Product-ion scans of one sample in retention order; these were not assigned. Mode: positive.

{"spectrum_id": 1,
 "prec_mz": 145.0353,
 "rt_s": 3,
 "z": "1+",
 "msms": [[55.9350, 0.01], [62.9295, 0.05], [72.9375, 0.01], [78.9978, 0.02], [84.9599, 0.12], [90.9475, 0.01], [97.0076, 0.04], [103.9557, 0.04], [104.0088, 0.05], [118.9676, 0.01], [121.9663, 0.27], [122.0194, 1.00], [126.9556, 0.03], [145.0352, 0.01]]}

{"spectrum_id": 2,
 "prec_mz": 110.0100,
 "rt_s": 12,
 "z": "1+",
 "msms": [[58.9984, 0.01], [68.0498, 0.02], [68.9825, 0.48], [69.9343, 0.01], [69.9833, 0.04], [82.0140, 0.27], [83.0145, 0.02], [83.0604, 0.01], [86.9928, 0.75], [87.9934, 0.06], [100.0244, 0.64], [101.0251, 0.07], [105.0034, 1.00], [106.0040, 0.08], [110.0089, 0.02]]}

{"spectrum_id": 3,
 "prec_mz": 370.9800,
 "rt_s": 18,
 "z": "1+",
 "msms": [[119.0110, 0.01], [136.0619, 0.02], [166.0019, 0.08], [184.0128, 0.13], [191.0338, 0.08], [209.0446, 0.05], [255.9804, 0.01], [263.9779, 0.02], [272.8604, 0.01], [272.9735, 0.03], [273.0059, 0.56], [273.9853, 0.01], [274.0109, 0.03], [290.9268, 0.04], [291.0164, 1.00], [292.0175, 0.12], [314.0336, 0.04]]}

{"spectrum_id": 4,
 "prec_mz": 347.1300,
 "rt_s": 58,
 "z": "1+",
 "msms": [[102.0915, 0.38], [139.0841, 1.00], [196.0945, 0.14], [347.1255, 0.98]]}

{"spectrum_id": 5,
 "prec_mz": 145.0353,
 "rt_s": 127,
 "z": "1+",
 "msms": [[60.9869, 0.02], [62.9294, 0.02], [78.9974, 0.03], [84.9598, 0.11], [97.0077, 0.06], [102.9705, 0.02], [104.0085, 0.04], [117.0700, 0.06], [121.9662, 0.10], [122.0193, 1.00], [145.0355, 0.02]]}

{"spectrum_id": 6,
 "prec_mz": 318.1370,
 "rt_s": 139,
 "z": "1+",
 "msms": [[120.0118, 0.04], [138.0221, 0.44], [164.0374, 0.04], [276.1254, 0.06], [318.1370, 1.00]]}

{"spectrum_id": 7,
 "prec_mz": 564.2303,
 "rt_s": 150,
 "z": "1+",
 "msms": [[70.0654, 1.00], [90.0691, 0.02], [98.0665, 0.02], [103.8764, 0.02], [104.1070, 0.03], [105.9933, 0.02], [119.0583, 0.03], [120.0812, 0.05], [127.0865, 0.03], [140.0688, 0.04], [167.0824, 0.03], [180.0197, 0.02], [185.0925, 0.12], [190.8098, 0.02], [213.0867, 0.22], [266.1128, 0.16], [278.7479, 0.02], [335.1342, 0.05], [378.1668, 0.11], [381.1398, 0.09]]}

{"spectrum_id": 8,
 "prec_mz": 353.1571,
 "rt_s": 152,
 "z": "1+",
 "msms": [[136.0755, 0.09], [182.0452, 0.07], [193.9004, 0.07], [230.2899, 0.06], [237.0231, 0.07], [321.1310, 0.11], [335.1440, 0.07], [353.1581, 1.00]]}

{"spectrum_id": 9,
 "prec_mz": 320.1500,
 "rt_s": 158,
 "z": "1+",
 "msms": [[86.0967, 0.02], [120.0111, 0.03], [138.0221, 0.42], [320.1525, 1.00]]}

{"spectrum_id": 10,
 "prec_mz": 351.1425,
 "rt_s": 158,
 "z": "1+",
 "msms": [[70.0654, 0.06], [86.0966, 0.12], [90.9765, 0.09], [102.0915, 0.14], [104.1072, 0.11], [123.1170, 0.06], [180.1384, 0.07], [198.7938, 0.06], [206.0002, 0.07], [334.1380, 0.12], [351.1420, 1.00]]}

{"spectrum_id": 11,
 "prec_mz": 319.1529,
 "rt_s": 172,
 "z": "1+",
 "msms": [[57.0704, 0.55], [102.0915, 1.00], [104.1071, 0.99], [123.1166, 0.99], [276.0068, 0.70], [297.3196, 0.62], [303.1210, 0.90]]}

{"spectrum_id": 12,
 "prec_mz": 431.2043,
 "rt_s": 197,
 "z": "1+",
 "msms": [[95.0859, 0.03], [106.9089, 0.01], [123.0805, 0.76], [124.0838, 0.21], [155.0523, 0.05], [179.0487, 0.05], [181.0683, 0.07], [182.0719, 0.02], [198.0941, 0.01], [225.8041, 0.01], [279.1248, 0.01], [337.2918, 0.01], [345.1309, 0.01], [398.7559, 0.01], [401.8824, 0.01], [431.2045, 1.00]]}

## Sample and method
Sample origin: Mus musculus
Instrument: Q Exactive
Preparation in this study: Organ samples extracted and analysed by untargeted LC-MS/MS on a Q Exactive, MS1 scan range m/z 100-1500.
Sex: female
Dataset: ABX 3D Mouse Plates 22-28
Accession: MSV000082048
